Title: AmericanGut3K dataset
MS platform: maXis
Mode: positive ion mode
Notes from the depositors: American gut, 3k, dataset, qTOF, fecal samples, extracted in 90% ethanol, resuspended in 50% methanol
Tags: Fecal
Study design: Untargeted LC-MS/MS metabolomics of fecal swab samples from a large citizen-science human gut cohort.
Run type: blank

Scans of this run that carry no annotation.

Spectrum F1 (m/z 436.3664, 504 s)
98.9841 100
116.9955 9
117.0922 4
193.0842 4
267.1738 7
268.0820 4
290.1446 3
402.8392 3

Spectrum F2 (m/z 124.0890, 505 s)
96.9214 5
115.9737 9
124.0877 100

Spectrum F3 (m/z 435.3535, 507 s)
98.9843 100
116.9952 10
197.9862 3
267.1736 5

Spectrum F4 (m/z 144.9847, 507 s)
103.9568 6
105.9409 4
118.0658 4
121.9664 100
122.9602 5
123.9717 7
131.9626 30
144.9832 36

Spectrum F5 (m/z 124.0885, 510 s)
123.0930 11
123.1186 5
123.9671 10
124.0428 5
124.0874 100

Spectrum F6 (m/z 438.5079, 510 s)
87.0455 5
98.9845 51
116.9965 6
217.9807 4
282.7956 3
311.1983 3
393.0507 3
419.3550 5
436.3676 3
436.3911 6
438.5037 100

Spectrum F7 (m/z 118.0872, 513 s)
117.0495 11
118.0643 12
118.0860 100

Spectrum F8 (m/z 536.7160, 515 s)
113.0610 7
117.0923 8
157.0898 9
167.0552 7
175.1321 13
186.1220 12
206.8775 7
255.2555 7
281.2992 7
282.2798 100
283.2881 21
284.2807 8
299.3011 26
318.1436 7
350.8976 7
399.1845 9
447.2863 8
450.2630 8

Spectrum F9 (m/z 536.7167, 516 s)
115.0774 10
117.0884 34
149.0453 10
157.1036 15
175.0752 9
176.7881 14
183.1181 13
215.1465 24
259.8512 10
281.1007 11
281.2966 24
282.2804 100
283.2882 11
285.0090 14
291.2240 10
299.2984 22
307.1095 12
371.1028 12

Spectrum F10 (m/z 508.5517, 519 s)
85.1010 9
134.0885 7
219.2214 7
240.8766 6
253.1940 7
256.2646 11
325.9829 5
340.8036 5
433.1797 4
505.0943 7
505.2826 7
505.3235 12
506.5323 6
508.5492 100

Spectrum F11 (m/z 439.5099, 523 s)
87.0453 20
91.0545 8
98.9828 8
127.1126 7
149.1308 6
186.2191 6
187.2295 9
191.1166 8
209.0470 6
236.9530 11
238.9854 6
284.0963 7
325.7295 9
366.2292 7
436.8766 7
437.1858 20
437.2488 10
439.5090 100

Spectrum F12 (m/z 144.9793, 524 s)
121.9667 100
122.9684 4
131.9625 36
144.9814 41

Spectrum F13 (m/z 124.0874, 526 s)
123.0787 5
123.0937 5
123.9623 12
124.0397 3
124.0666 3
124.0875 100

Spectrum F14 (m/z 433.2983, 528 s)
98.9845 100
157.1181 5
167.0695 13
179.0029 16
179.0697 5
181.0012 7
191.1072 4
194.9940 25
195.9902 5
197.0014 4
209.0455 5
212.9728 5
215.0042 4
249.0847 5
267.1725 8
281.0706 4
431.3631 5
433.3011 15

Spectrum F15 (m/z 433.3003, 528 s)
98.9846 100
116.9953 4
178.9997 4
195.0000 5
198.9947 4
267.1726 3
431.3426 3
433.2951 28

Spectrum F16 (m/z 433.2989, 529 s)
98.9842 100
116.9977 4
137.0605 4
146.9160 5
151.0800 6
153.0138 4
162.9680 4
194.9979 10
197.0127 6
203.1072 5
213.0044 8
214.9868 5
229.0010 7
232.8728 4
233.1353 4
283.2720 4
311.2145 4
433.2968 14

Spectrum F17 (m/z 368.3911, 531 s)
121.0782 8
130.0532 11
151.1075 6
161.1414 10
184.1872 6
200.1992 9
208.0932 6
223.2011 5
284.2934 7
310.9546 6
349.3134 19
350.3261 12
366.3048 6
368.3925 100

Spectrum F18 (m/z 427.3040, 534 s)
103.0812 7
141.1706 10
147.1261 9
167.1441 7
178.9994 7
189.0892 8
211.1538 7
223.1446 6
239.0217 4
313.7910 5
371.8025 5
383.3183 6
411.3299 5
424.4872 7
425.3820 6
425.4966 5
427.3006 100

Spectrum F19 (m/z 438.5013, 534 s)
98.9843 49
156.1357 2
163.9022 3
190.9041 3
240.8828 3
269.0815 4
270.9138 3
421.3358 4
433.0167 3
436.4167 3
436.7260 2
438.5041 100

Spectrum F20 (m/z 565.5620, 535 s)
100.0840 8
108.0870 8
115.0773 13
117.0906 13
158.1016 8
175.1327 26
186.1233 9
231.0784 11
282.2804 94
283.2848 22
299.3073 22
310.3114 53
311.3162 20
312.3270 12
328.3462 19
562.3327 18
563.2935 11
565.5633 100

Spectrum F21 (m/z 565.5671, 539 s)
117.0925 19
175.1299 4
233.1760 11
281.2985 20
282.2822 56
283.2819 19
299.3034 17
300.3028 7
309.3294 17
310.3120 58
311.3140 8
312.3289 4
327.3385 6
453.2452 4
562.3361 6
563.3704 4
563.4505 4
565.5699 100

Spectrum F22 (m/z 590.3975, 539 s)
175.1192 22
175.1434 25
241.0802 23
244.1775 35
247.8340 23
272.9633 24
309.3262 42
310.2631 26
310.3091 100
331.2089 27
384.7390 31
475.1857 28
525.8253 23
531.2378 44
533.2645 24
587.5362 59
588.3231 35
588.5536 70

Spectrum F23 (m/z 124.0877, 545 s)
83.0626 1
124.0874 100

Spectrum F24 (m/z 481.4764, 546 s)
88.0520 12
151.1477 12
157.1174 11
211.0938 13
225.2323 20
226.2166 54
231.1747 12
255.2703 10
257.1036 22
281.2979 15
282.2459 10
282.2860 31
283.2804 17
299.3050 13
379.2704 21
479.3244 22
479.4153 11
481.4776 100

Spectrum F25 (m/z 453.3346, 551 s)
113.1339 5
179.9761 5
187.0378 66
203.1309 5
215.1635 5
219.0925 5
250.2149 5
253.1290 4
281.0284 7
284.0439 7
284.8164 5
291.2150 5
314.0818 4
420.7668 5
450.3776 6
451.2672 5
451.3467 7
453.3319 100

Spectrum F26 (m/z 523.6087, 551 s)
80.9468 6
188.9102 5
190.9031 53
191.9067 10
192.9076 4
208.9140 11
236.0148 5
270.3170 10
354.2694 4
368.8051 4
440.4922 4
478.3657 4
478.9956 6
483.1027 4
510.8538 5
521.3024 5
521.5928 6
523.6035 100

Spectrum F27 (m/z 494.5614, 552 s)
87.0458 3
98.9878 3
158.9638 2
162.9067 2
168.9529 2
187.0400 6
188.0406 2
209.1618 2
242.2864 4
265.9824 2
316.3088 2
328.8168 2
375.2170 2
435.3594 2
453.3348 10
487.4947 2
492.5638 4
494.5648 100

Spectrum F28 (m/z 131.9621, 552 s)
86.0992 27
121.9655 100
131.9614 13

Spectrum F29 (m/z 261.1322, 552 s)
95.0510 8
125.0169 8
217.1580 7
245.9826 5
261.1300 100

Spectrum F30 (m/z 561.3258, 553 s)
281.2961 15
282.2800 100
299.3041 17
309.3270 9
310.3120 76
311.3199 7
327.3398 11
457.2828 3
559.3789 19
559.5140 4
561.3262 21

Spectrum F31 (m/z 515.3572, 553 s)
84.0426 7
185.1925 5
190.9001 9
191.9003 5
207.0067 5
249.1167 5
283.2678 5
288.8305 5
309.2878 7
345.0349 6
427.3604 5
432.3536 9
446.1291 6
447.2890 5
469.3077 13
512.5211 13
513.5084 7
515.3554 100

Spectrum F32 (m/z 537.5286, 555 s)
85.0994 8
132.1001 7
176.1543 10
181.9509 10
254.2462 12
257.2650 8
281.2951 26
282.2817 100
283.2814 24
299.2085 7
299.3030 15
309.1032 8
373.1197 11
477.1878 7
479.3246 8
515.3319 9
520.5243 7
535.3350 13

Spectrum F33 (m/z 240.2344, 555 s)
80.9492 32
89.0614 70
114.0500 44
127.0178 49
180.1709 44
184.1303 32
222.1493 29
240.2365 100

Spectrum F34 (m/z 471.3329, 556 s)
87.0422 5
107.9637 5
153.1288 4
177.1094 5
184.8976 5
190.9018 4
246.8950 5
315.1838 4
349.1600 4
394.0526 5
397.0291 4
423.3399 4
468.5339 10
469.2565 5
469.3288 4
469.3886 4
469.5473 5
471.3370 100

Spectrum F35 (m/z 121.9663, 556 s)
90.9368 7
121.9674 100

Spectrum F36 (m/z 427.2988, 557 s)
90.9795 96
111.1198 40
126.0547 47
167.0676 100
190.0686 53
262.2208 71
296.2155 73
311.3001 51
365.1990 38
412.2638 36
425.1925 56
425.3635 62
425.4035 69
425.4985 73

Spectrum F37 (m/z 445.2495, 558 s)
95.0886 29
107.9669 25
207.2155 20
232.1334 23
358.2027 23
359.0211 20
399.2368 70
400.2433 17
425.2888 18
443.2982 46
443.3373 100
443.4898 25

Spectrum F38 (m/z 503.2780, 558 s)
99.0455 8
106.0877 7
184.0321 5
203.1294 5
234.2314 5
286.1853 5
330.2469 5
388.0549 5
399.2204 6
401.2437 7
457.2776 16
458.3051 5
478.8245 9
500.4876 10
501.2560 5
501.3419 25
501.3875 19
503.2834 100

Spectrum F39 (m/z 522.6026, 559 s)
119.0932 4
158.9647 1
176.1148 2
185.9435 2
188.9096 2
190.8613 2
190.9023 13
192.9017 3
221.8236 2
223.1319 2
270.3130 5
300.9694 2
356.2980 2
364.9723 2
406.2388 2
437.9577 2
520.5596 2
522.5981 100

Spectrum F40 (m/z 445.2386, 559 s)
80.9468 8
90.9776 8
101.0581 5
107.9659 12
140.0686 8
170.0823 6
295.0974 8
309.1815 5
341.1872 8
353.2425 6
370.2099 8
399.2426 6
402.7276 5
442.0590 5
443.1859 7
443.2927 24
443.3353 24
445.2404 100

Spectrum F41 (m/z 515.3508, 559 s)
169.9138 11
180.0995 9
190.0699 7
190.8957 10
205.9327 10
256.2613 7
283.2429 8
283.2674 10
286.3003 8
313.0327 9
349.0911 7
370.2348 12
473.0321 7
512.5083 15
513.1916 17
513.3264 10
513.5978 8
515.3583 100

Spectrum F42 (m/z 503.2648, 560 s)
110.1068 35
115.0762 26
139.1476 26
165.9236 27
177.0505 29
182.1282 29
203.0496 35
204.1923 27
279.1326 26
293.1324 29
386.1293 25
416.2574 33
457.2878 79
458.2727 38
465.0102 29
500.4333 37
501.3137 60
501.3745 100

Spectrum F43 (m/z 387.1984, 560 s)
90.9773 5
147.1144 5
160.0621 4
219.1235 6
223.0645 5
232.1778 5
264.1088 8
287.1395 7
304.9767 6
331.0884 6
341.1936 18
348.3442 5
384.2745 7
385.0894 5
385.2603 14
385.2927 12
385.3333 5
387.2007 100

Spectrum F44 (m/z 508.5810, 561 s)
83.0861 9
89.0483 7
121.0639 10
132.9934 11
151.0957 6
181.9485 7
231.1074 7
250.2475 6
266.9686 7
283.1663 9
342.1587 9
447.2732 11
459.2961 8
505.3414 13
506.2002 7
506.4260 7
508.5831 100

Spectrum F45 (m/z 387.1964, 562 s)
89.0618 7
95.0861 6
143.0869 3
162.9127 5
223.0648 7
225.0386 4
283.1495 4
312.3264 4
322.3122 4
338.1116 3
339.2965 3
339.3586 10
340.1588 4
341.1867 3
385.1826 3
385.2547 15
385.2907 8
387.1996 100

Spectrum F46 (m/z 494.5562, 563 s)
80.9468 100
89.0612 83
111.0452 54
153.0038 83
187.0384 83
239.1573 59
248.0657 61
282.2718 54
328.2379 73
350.2402 51
356.8184 61
375.2455 54
412.9594 61
423.2952 73
445.9023 54
491.2988 56
491.3609 95
492.2988 78

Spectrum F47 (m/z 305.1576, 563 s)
147.1025 6
235.8778 10
303.1009 7
303.1547 12
303.1950 7
305.1582 100

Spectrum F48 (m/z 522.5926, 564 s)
139.0762 2
190.9026 9
191.9029 1
208.9061 2
233.7413 2
244.1671 2
252.8716 1
270.3097 2
284.8238 1
334.0334 2
345.2447 2
367.8000 3
460.8102 2
479.5206 2
506.5706 2
508.4214 2
520.5860 3
522.5974 100

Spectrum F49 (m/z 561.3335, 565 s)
89.0583 6
140.0620 7
157.1209 6
190.8943 6
281.2932 20
282.1263 6
282.2814 63
284.3018 9
299.3120 6
309.3266 19
310.3130 31
344.7765 6
399.0450 7
458.2927 7
493.1614 7
513.3712 9
559.3792 100
559.5222 46

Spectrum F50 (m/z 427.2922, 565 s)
90.9775 6
109.1006 9
165.0924 6
191.9005 7
256.7957 9
283.8712 9
289.2282 13
309.1565 10
348.7520 9
367.1064 8
371.1718 6
381.3021 8
386.3503 6
407.3329 8
411.9339 6
425.2679 7
425.4387 7
427.2981 100

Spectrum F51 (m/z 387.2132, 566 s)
135.1137 25
149.0220 17
207.0309 16
239.1992 14
283.1519 37
322.2508 12
341.1977 100
385.2567 72
385.2999 41

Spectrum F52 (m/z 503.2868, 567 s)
82.9471 5
165.9292 5
187.1543 8
197.1107 5
223.1535 6
335.1372 5
339.0469 5
343.1720 6
412.2554 6
421.1778 5
447.2700 6
455.4895 6
457.2750 14
458.2942 8
494.1903 7
501.1815 5
501.3754 24
503.2801 100

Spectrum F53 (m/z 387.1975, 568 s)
95.0745 4
121.0255 3
162.9888 6
282.8306 4
283.1570 6
284.8177 4
297.0869 4
330.3001 5
341.1968 17
385.2586 29
385.3244 4
385.3585 7
387.1994 100

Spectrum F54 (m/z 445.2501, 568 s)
80.9495 15
91.0607 13
107.9728 28
163.1131 13
261.1846 11
277.0936 9
300.8441 11
311.3119 19
341.1881 13
399.2328 65
402.2797 17
443.2264 9
443.2561 11
443.3029 94
443.3311 100

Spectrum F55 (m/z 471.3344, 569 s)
137.1354 5
167.0668 4
180.1764 5
184.8899 4
245.2136 4
264.2549 7
307.0397 5
307.1008 5
308.2963 4
349.1212 4
384.2809 4
468.3441 4
468.4245 7
468.5427 28
469.3235 9
469.3854 8
469.4690 4
471.3287 100

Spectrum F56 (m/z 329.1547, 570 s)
228.9734 11
283.1501 18
284.1549 8
310.3059 9
312.2135 6
327.2155 8
327.2563 5
329.1563 100

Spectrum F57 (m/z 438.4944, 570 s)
98.9842 100
172.1061 15
186.2236 17
190.8983 11
267.1446 15
270.3191 19
273.1265 15
282.2833 16
317.1158 11
377.1731 9
379.1557 17
379.2057 11
395.0477 9
421.2573 10
436.3347 9
436.4878 22

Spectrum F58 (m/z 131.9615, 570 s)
86.0966 10
87.0985 6
103.9580 12
121.9338 4
121.9667 100
131.9615 33

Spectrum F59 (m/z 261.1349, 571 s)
138.0954 4
220.1691 6
245.1117 4
261.1345 100

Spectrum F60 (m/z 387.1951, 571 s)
82.9437 6
105.0747 13
119.0835 8
159.0618 6
181.0767 6
218.1323 8
218.9221 6
239.0906 8
283.1488 6
339.3521 5
340.3460 6
341.1807 7
341.2084 13
342.2012 7
385.2512 34
385.2929 18
385.3358 7
387.1974 100

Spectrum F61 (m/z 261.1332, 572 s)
84.0797 3
90.9756 7
138.0995 4
161.0926 4
241.1551 4
245.2301 4
259.1877 6
261.1310 100

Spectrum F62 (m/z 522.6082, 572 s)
89.0596 14
90.9777 19
148.1268 11
149.0953 12
162.9134 16
168.9225 13
190.9012 100
203.1281 15
220.0999 11
270.3136 15
290.8181 11
322.1362 13
332.9255 12
480.3197 18
480.4991 15
518.3842 14
519.3213 15
520.5572 23

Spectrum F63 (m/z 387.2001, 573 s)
81.0692 4
124.0750 4
147.1194 6
147.9930 4
157.0816 4
162.0513 3
211.1169 5
231.8112 5
322.9613 5
325.1135 3
341.1912 22
342.1663 5
342.1934 7
342.7737 4
385.2072 3
385.2567 35
385.2941 36
387.2018 100

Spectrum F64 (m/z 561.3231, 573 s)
87.0471 8
158.9630 9
189.1642 8
190.9042 8
211.1432 6
282.2790 42
310.3113 39
327.3379 13
362.8688 7
395.9781 6
457.2739 10
515.3104 13
516.3353 5
525.3115 5
558.5052 8
559.3796 100
559.5189 55
561.3214 96

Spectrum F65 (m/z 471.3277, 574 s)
101.0612 7
119.0871 6
172.9551 4
213.2455 6
233.9230 6
233.9813 5
257.0732 5
356.0633 4
433.0023 7
468.2762 4
468.3496 4
468.5219 9
469.3092 4
469.3635 7
471.3295 100

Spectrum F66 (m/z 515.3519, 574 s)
165.1653 7
171.1774 5
190.9040 19
266.8119 8
284.2600 9
286.2137 7
295.8075 6
344.9940 8
349.1916 6
379.3556 9
400.9859 7
475.8249 6
477.8134 8
512.2762 6
512.5049 12
513.1799 8
513.3320 15
515.3534 100

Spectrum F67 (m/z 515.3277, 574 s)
134.9601 29
177.1279 31
181.9447 71
186.1261 46
204.2010 34
206.1596 33
208.9100 57
254.2059 33
352.0926 37
352.7962 36
358.1724 30
381.1943 31
457.1490 38
469.3183 41
475.4187 30
512.4977 100
513.3298 39
513.5026 53

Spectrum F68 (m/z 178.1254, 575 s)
119.0507 18
138.0929 6
178.1224 100

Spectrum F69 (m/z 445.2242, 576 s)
103.9633 17
107.9676 36
140.0701 10
174.9532 10
206.8947 11
252.0076 14
275.0591 10
311.1346 13
341.1841 11
357.0053 18
357.1931 9
385.1760 16
399.2320 38
400.3216 9
403.3451 9
442.2677 9
443.2968 57
443.3353 100

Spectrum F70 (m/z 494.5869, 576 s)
87.0437 81
157.1262 55
187.0381 60
215.1772 70
227.0755 49
239.0934 57
242.2877 62
267.1773 100
270.3114 51
298.3510 62
309.1448 53
385.0267 49
408.8053 51
453.8168 55
455.0110 60
477.8195 49
481.3927 66
492.5548 77

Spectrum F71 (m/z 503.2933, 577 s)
90.9789 22
109.1091 26
121.0632 28
158.9639 21
181.0593 33
201.1659 40
233.1775 28
240.9658 23
278.2901 42
279.8304 22
306.3556 31
332.9966 21
399.2296 44
408.2682 23
434.1294 25
457.2761 77
501.2562 37
501.3440 100

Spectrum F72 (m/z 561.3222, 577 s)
89.0614 5
107.9677 5
139.0374 5
209.9032 6
225.1157 5
229.0736 4
235.0597 6
282.2774 11
309.3329 6
310.3083 8
371.2882 5
457.2709 6
469.3225 5
515.3148 13
557.4559 4
559.3775 95
559.5207 56
561.3229 100

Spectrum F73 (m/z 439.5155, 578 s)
87.0431 10
100.9740 10
105.9868 9
121.1037 11
134.0184 14
175.1364 14
177.1145 11
184.8893 18
212.2350 10
255.2593 12
304.9803 10
311.1268 10
383.1451 9
420.3882 18
437.1982 26
437.2350 18
437.3125 10
439.5098 100

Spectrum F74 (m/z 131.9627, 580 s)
86.0965 18
103.9438 5
121.9655 100
122.9733 6
131.9620 74
